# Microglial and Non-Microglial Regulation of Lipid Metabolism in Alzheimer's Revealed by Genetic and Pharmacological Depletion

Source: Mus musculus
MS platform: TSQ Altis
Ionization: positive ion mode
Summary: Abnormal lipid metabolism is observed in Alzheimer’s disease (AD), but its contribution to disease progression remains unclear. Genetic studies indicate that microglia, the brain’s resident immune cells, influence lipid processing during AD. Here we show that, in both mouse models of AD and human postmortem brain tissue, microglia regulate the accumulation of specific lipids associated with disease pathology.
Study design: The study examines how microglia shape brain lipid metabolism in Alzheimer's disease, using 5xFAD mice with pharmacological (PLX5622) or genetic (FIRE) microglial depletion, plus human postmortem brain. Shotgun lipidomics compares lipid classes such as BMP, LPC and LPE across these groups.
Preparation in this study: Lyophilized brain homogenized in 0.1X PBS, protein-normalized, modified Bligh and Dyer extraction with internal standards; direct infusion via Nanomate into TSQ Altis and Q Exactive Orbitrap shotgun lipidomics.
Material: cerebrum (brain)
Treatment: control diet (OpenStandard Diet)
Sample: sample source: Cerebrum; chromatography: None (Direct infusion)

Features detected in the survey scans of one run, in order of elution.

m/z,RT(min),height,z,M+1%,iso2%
541.0,0.07,1.4e5,-,-,-
602.6,0.07,1.3e5,-,-,-
798.7,0.07,6.6e4,-,-,-
637.0,0.09,1.1e5,-,-,-
542.8,0.09,7.8e4,-,-,-
566.9,0.09,7.7e4,-,-,-
511.5,0.09,6.3e4,-,-,-
818.2,0.10,6.8e4,-,-,-
505.4,0.10,6.6e4,-,-,-
559.9,0.11,7.3e4,-,-,-
499.6,0.11,5.9e4,-,-,-
734.8,0.12,7.2e4,-,-,-
720.0,0.14,7.0e4,-,-,-
757.9,0.14,3.6e4,-,-,-
842.8,0.15,9.2e4,-,-,-
